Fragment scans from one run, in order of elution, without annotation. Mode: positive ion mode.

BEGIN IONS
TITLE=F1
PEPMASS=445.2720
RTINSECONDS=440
98.985 25
155.010 100
156.017 6
183.042 47
END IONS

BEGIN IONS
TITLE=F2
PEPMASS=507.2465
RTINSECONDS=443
124.937 17
170.980 37
188.989 3
227.006 12
245.017 3
325.216 4
326.218 3
433.208 3
461.207 9
462.209 3
479.213 4
505.311 3
507.247 100
END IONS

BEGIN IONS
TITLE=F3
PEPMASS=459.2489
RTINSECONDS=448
81.070 7
95.086 10
98.984 38
109.103 5
127.015 11
133.100 5
155.010 41
183.042 23
201.051 5
311.255 5
337.274 100
459.250 4
END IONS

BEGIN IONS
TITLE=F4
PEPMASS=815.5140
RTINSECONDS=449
507.245 4
815.512 100
END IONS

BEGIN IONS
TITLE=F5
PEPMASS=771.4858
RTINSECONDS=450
304.260 5
771.486 100
END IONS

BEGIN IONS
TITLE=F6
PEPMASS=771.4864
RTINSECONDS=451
304.261 6
507.243 2
771.487 100
END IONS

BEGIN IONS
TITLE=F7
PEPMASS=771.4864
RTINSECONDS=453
195.005 1
771.488 100
END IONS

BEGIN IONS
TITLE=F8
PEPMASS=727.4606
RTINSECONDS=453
724.513 1
727.461 100
END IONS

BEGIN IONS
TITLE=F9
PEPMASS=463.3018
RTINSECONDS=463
148.997 14
313.275 12
337.272 11
338.287 3
463.304 100
END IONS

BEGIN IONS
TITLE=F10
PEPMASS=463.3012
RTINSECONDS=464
127.017 5
148.999 13
155.010 7
183.043 6
313.273 19
337.154 6
337.274 20
338.279 5
461.253 6
463.303 100
END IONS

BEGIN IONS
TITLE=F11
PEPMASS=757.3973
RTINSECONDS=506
184.073 100
185.075 5
511.286 29
512.286 9
757.399 100
END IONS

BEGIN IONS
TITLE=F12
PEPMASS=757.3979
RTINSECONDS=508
184.073 100
185.076 5
511.289 18
512.290 7
757.398 60
END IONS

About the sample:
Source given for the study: food metagenome
Acquired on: maXis
Study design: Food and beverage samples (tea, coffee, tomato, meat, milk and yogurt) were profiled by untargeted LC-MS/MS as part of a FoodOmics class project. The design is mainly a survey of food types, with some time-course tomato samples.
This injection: method: C18 reversed-phase UHPLC, maXis Impact, positive mode; material: tomato; extract: ethanol; time: Day 1
Data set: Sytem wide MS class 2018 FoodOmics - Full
